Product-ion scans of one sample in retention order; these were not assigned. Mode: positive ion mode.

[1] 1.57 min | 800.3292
    280.0969: 100
    540.2139: 26
    540.7126: 17
    345.0759: 10
    410.1551: 9
    541.2147: 9
    410.6552: 7
    363.0865: 6
    281.0988: 6
    605.1910: 3
    261.1230: 3

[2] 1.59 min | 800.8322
    280.0965: 100
    540.2130: 20
    540.7153: 16
    345.0756: 13
    410.1533: 9
    281.0994: 7
    541.2156: 7
    363.0875: 6
    283.1040: 6
    410.6566: 5
    605.1924: 4
    261.1227: 3

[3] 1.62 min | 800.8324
    280.0964: 100
    540.2119: 29
    540.7147: 15
    410.1536: 11
    345.0748: 11
    281.0991: 9
    541.2150: 7
    283.1046: 6
    363.0844: 5
    410.6558: 4
    605.1905: 3

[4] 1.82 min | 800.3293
    280.0969: 100
    540.2126: 24
    540.7131: 16
    410.1548: 12
    345.0763: 12
    281.0988: 7
    541.2139: 6
    363.0867: 5
    410.6564: 4
    605.1909: 4

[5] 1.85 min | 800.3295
    280.0968: 100
    540.2131: 24
    540.7139: 13
    345.0756: 10
    410.1551: 10
    281.0998: 7
    541.2147: 5
    363.0876: 4
    410.6572: 4

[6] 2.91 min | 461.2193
    251.0819: 100
    252.0857: 15
    291.1445: 10
    181.0974: 10
    233.1271: 5

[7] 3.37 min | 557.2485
    267.1098: 100
    268.1138: 13
    291.1441: 12
    313.1274: 7
    211.1428: 4
    317.0572: 3
    301.0855: 3

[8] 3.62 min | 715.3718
    295.0967: 100
    313.1072: 92
    505.2338: 69
    331.1173: 43
    523.2445: 20
    506.2360: 18
    296.0999: 15
    314.1105: 13
    524.2465: 7
    267.1014: 6
    332.1216: 6
    84.9596: 4
    303.1225: 4
    285.1126: 3
    249.0916: 3

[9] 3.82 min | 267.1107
    267.1101: 100
    256.1140: 14
    247.1089: 7
    130.0643: 4

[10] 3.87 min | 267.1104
    267.1101: 100
    256.1143: 15
    247.1082: 6
    256.6164: 4

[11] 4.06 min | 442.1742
    198.0525: 100
    267.1107: 66
    245.1283: 20
    199.0551: 12
    199.1301: 10
    197.1272: 8
    268.1157: 7
    211.1451: 7
    130.0664: 6
    158.0609: 5

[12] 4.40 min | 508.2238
    267.1104: 100
    264.1020: 81
    291.1457: 12
    386.1626: 10
    245.1287: 7
    265.1041: 7
    268.1133: 5
    386.6650: 4
    283.0768: 4
    120.0812: 3
    301.0837: 3

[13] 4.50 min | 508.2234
    267.1103: 100
    264.1015: 78
    291.1453: 10
    386.1608: 7
    245.1280: 6
    265.1042: 5
    292.1477: 4
    283.0759: 4
    301.0871: 3
    268.1144: 3

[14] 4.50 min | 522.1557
    261.0070: 100
    227.0196: 15
    199.0243: 13
    262.0099: 13
    263.0026: 7
    245.1276: 6
    211.9960: 4
    239.0796: 3
    245.9847: 3
    278.0328: 3

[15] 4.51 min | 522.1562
    261.0070: 100
    227.0195: 15
    199.0244: 13
    262.0093: 12
    263.0031: 8
    245.9838: 4
    211.9958: 4
    245.1287: 4

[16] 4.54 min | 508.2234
    267.1105: 100
    264.1019: 96
    291.1453: 18
    386.1612: 8
    245.1282: 7
    265.1049: 6
    386.6634: 5
    283.0760: 5
    268.1136: 4
    292.1478: 4
    301.0871: 3

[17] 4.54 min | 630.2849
    264.1018: 100
    386.1622: 26
    386.6629: 11
    265.1055: 5
    387.1664: 4
    388.1716: 3

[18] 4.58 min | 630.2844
    264.1021: 100
    386.1626: 27
    386.6644: 12
    265.1041: 6
    387.1651: 4
    245.1295: 3

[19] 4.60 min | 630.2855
    264.1018: 100
    386.1623: 29
    386.6643: 14
    265.1042: 7
    387.1653: 4
    245.1285: 4

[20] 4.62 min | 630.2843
    264.1018: 100
    386.1620: 18
    386.6634: 9
    265.1045: 6
    245.1281: 3

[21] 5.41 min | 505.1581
    291.1450: 100
    292.1488: 15
    215.0188: 12
    505.1550: 10
    123.0658: 10
    503.1456: 7
    181.0313: 7
    261.0988: 5

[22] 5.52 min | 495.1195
    235.1189: 100
    261.0075: 35
    199.0249: 28
    227.0200: 23
    495.1186: 18
    211.9958: 13
    110.0712: 10
    236.1223: 10
    245.9837: 9
    213.0027: 5
    262.0097: 4
    258.9892: 3

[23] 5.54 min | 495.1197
    235.1190: 100
    261.0069: 32
    199.0247: 28
    495.1194: 24
    227.0195: 22
    211.9960: 13
    236.1212: 11
    245.9838: 10
    110.0711: 9
    262.0104: 4
    213.0013: 3
    207.1242: 3
    214.0106: 3
    228.0241: 3

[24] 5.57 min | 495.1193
    235.1190: 100
    261.0072: 34
    199.0244: 30
    495.1187: 24
    227.0197: 23
    211.9960: 12
    236.1219: 12
    245.9841: 9
    110.0710: 8
    262.0090: 5
    213.0029: 5
    263.0033: 3
    214.0118: 3

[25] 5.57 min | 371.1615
    371.1613: 100
    261.0066: 15
    110.0596: 7
    355.0563: 6
    293.0413: 6
    241.0981: 5
    199.0245: 5
    307.0530: 4
    211.9949: 4

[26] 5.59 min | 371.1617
    371.1606: 100
    261.0074: 19
    110.0597: 10
    199.0250: 8
    211.9960: 8
    241.0983: 7
    293.0417: 6
    227.0201: 5
    245.0369: 4
    355.0560: 4
    245.9842: 4

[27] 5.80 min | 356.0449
    261.0069: 100
    199.0240: 37
    211.9954: 24
    227.0199: 20
    245.9837: 16
    262.0094: 13
    263.0036: 11
    96.0442: 10
    213.0027: 7
    171.0295: 6
    250.1545: 5
    200.0280: 4
    214.0113: 4
    123.0264: 3
    356.0459: 3

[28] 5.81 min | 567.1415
    291.1450: 100
    277.0020: 58
    567.1378: 46
    243.9675: 34
    292.1492: 10
    295.0077: 5
    261.9792: 5

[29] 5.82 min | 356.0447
    261.0068: 100
    199.0243: 44
    211.9959: 34
    227.0192: 26
    245.9832: 23
    262.0100: 13
    96.0441: 12
    213.0017: 10
    263.0034: 9
    171.0298: 7
    214.0103: 6
    123.0266: 4
    184.0017: 4
    200.0282: 4
    230.9609: 4
    124.0334: 4
    201.0207: 3
    95.0601: 3

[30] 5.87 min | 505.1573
    291.1451: 100
    505.1554: 17
    215.0194: 15
    292.1481: 14
    123.0660: 10
    503.1422: 9
    181.0314: 7
    245.1035: 5
    261.0998: 5
    167.0161: 4
    275.1135: 4
    181.0859: 3
    230.1152: 3
    171.0479: 3

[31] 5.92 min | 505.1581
    291.1451: 100
    292.1474: 16
    505.1566: 15
    215.0193: 14
    123.0658: 12
    503.1427: 9
    181.0318: 8
    261.0986: 5
    229.1551: 5
    167.0155: 4
    275.1126: 4
    181.0850: 4
    230.1151: 3
    317.0529: 3

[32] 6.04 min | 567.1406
    291.1448: 100
    277.0017: 54
    567.1382: 54
    243.9681: 43
    292.1477: 13
    258.9923: 7
    278.0017: 6
    278.9969: 6
    244.9724: 5
    123.0668: 5

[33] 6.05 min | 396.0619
    136.0615: 100
    261.0070: 38
    199.0243: 20
    211.9960: 12
    227.0195: 12
    245.9835: 9
    137.0641: 6
    286.0212: 4
    262.0095: 4
    213.0020: 4
    394.0462: 4
    263.0036: 3

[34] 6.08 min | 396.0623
    136.0616: 100
    261.0071: 33
    199.0244: 21
    211.9957: 13
    227.0193: 13
    245.9837: 8
    137.0639: 7
    262.0098: 4
    213.0033: 4
    263.0041: 3

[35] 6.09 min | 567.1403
    291.1458: 100
    567.1400: 57
    277.0021: 55
    243.9685: 33
    292.1480: 15
    258.9922: 8
    278.0064: 7
    123.0664: 7
    295.0080: 5

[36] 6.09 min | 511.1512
    251.1500: 100
    261.0069: 36
    199.0250: 30
    227.0186: 17
    252.1535: 15
    511.1501: 15
    110.0708: 12
    211.9960: 10
    245.9846: 9
    166.0605: 7
    394.0486: 6
    223.1554: 5
    178.1316: 4

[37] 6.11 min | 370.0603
    261.0074: 100
    110.0602: 52
    199.0249: 44
    211.9962: 30
    227.0198: 24
    245.9840: 17
    262.0107: 12
    263.0055: 9
    213.0032: 8
    171.0296: 7
    200.0281: 6
    230.9604: 5

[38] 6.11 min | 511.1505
    251.1507: 100
    261.0072: 37
    199.0252: 18
    227.0191: 18
    511.1520: 14
    252.1540: 12
    110.0716: 10
    245.9841: 9
    211.9965: 8
    223.1559: 6
    166.0605: 5
    263.0039: 5
    213.0031: 5
    262.0103: 4
    178.1347: 4
    200.0269: 3

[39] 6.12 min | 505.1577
    291.1456: 100
    292.1487: 15
    215.0204: 15
    123.0665: 14
    505.1559: 13
    181.0319: 9
    503.1433: 6
    261.0989: 6
    167.0156: 5
    230.1170: 4
    275.1131: 4
    181.0870: 4
    245.1036: 4
    317.0524: 3

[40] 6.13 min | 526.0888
    526.0894: 100
    394.0466: 88
    376.0359: 87
    348.0408: 46
    286.0216: 27
    333.0191: 19
    301.0461: 17
    377.0403: 15
    395.0498: 13
    300.0381: 9
    396.0435: 9
    378.0325: 8
    317.9958: 8
    314.0146: 7
    349.0422: 7
    302.0503: 6
    330.0483: 5
    345.9883: 5

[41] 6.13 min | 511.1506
    251.1505: 100
    261.0072: 34
    199.0251: 21
    227.0203: 19
    252.1542: 14
    511.1512: 11
    211.9956: 11
    110.0711: 9
    245.9839: 9
    223.1558: 5
    166.0611: 5
    178.1336: 4
    213.0029: 3
    262.0098: 3

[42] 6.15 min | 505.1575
    291.1453: 100
    292.1480: 15
    215.0198: 13
    505.1564: 11
    123.0664: 8
    503.1424: 7
    181.0316: 6
    261.0986: 4
    167.0168: 4
    245.1036: 4
    275.1127: 3

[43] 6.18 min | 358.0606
    261.0069: 100
    199.0244: 31
    211.9955: 20
    227.0191: 17
    262.0102: 15
    245.9845: 13
    263.0037: 10
    213.0026: 7
    200.0272: 5
    230.9606: 4
    214.0103: 4
    171.0291: 4
    231.1158: 4
    250.1535: 3
    184.0020: 3

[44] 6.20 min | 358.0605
    261.0068: 100
    199.0240: 35
    211.9963: 25
    227.0190: 18
    245.9830: 11
    262.0098: 11
    263.0032: 11
    213.0015: 8
    171.0293: 4
    214.0106: 4

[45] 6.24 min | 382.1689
    382.1683: 100
    215.0159: 27
    317.0837: 21
    255.1142: 17
    149.0745: 17
    172.1339: 17
    187.0207: 16
    299.0752: 15
    261.0093: 14
    233.0259: 13
    269.1852: 10
    345.1857: 9

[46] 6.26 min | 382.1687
    382.1684: 100
    255.1133: 22
    317.0830: 18
    299.0731: 15
    215.0180: 15
    261.0078: 12
    187.0216: 11
    335.0892: 11
    149.0747: 10
    261.1263: 9
    233.0264: 9
    287.0734: 9
    269.1855: 9
    124.0744: 8
    169.9945: 7

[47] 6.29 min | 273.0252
    255.0140: 100
    255.9916: 46
    189.0542: 46
    222.0341: 23
    240.9679: 22
    223.0119: 21
    221.0264: 19
    273.0248: 17
    256.0163: 16
    257.0091: 11
    211.0122: 9
    203.0191: 9
    155.0164: 8
    179.0153: 7
    254.0306: 7
    177.0547: 6
    208.0181: 6
    207.9884: 6
    164.9998: 5
    208.9953: 5
    190.0574: 5
    239.9602: 5
    179.9936: 5
    207.0103: 5
    194.0376: 4
    196.9723: 4
    206.0260: 4
    227.0198: 4

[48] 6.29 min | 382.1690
    382.1683: 100
    255.1137: 20
    317.0838: 18
    215.0152: 16
    299.0734: 13
    187.0212: 12
    261.1259: 11
    335.0913: 11
    261.0080: 11
    233.0252: 8
    287.0733: 8
    149.0738: 7
    172.1344: 7
    132.0465: 6

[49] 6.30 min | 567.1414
    291.1449: 100
    277.0026: 70
    567.1387: 66
    243.9676: 41
    295.0074: 38
    292.1488: 17
    273.0251: 10
    278.0045: 8
    255.0131: 8
    296.0108: 8
    278.9983: 7
    258.9908: 7
    245.9634: 6
    261.9792: 6
    294.0237: 6
    244.9710: 6
    565.1251: 5
    123.0659: 5
    213.0041: 5

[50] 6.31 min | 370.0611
    261.0069: 100
    110.0599: 55
    199.0244: 38
    211.9958: 27
    227.0189: 23
    245.9837: 17
    262.0107: 12
    263.0033: 12
    213.0014: 8
    171.0295: 7
    214.0112: 5
    200.0266: 4
    109.0764: 3
    123.0267: 3
    111.0628: 3
    246.9859: 3
    322.9986: 3

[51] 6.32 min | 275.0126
    255.9919: 100
    255.0145: 41
    240.9685: 41
    223.0120: 40
    189.0547: 24
    211.0122: 16
    256.9966: 15
    207.9879: 14
    257.9880: 13
    222.0341: 12
    239.9607: 11
    208.9962: 11
    179.9935: 11
    221.0264: 11
    181.0011: 7
    195.9882: 7
    242.9649: 7
    212.9737: 6
    224.0145: 6
    273.0245: 6
    241.9702: 5
    203.0199: 5
    190.0572: 4
    208.0177: 4
    231.9920: 4
    164.0172: 4
    210.0033: 4
    216.9686: 3

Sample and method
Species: Burkholderia
Instrument: impact
Run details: extract: ethyl acetate; genotype: hmgA variant; medium: LB; strain: Burkholderia cenocepacia K56-2
Data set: Burkholderia trimethoprim LB
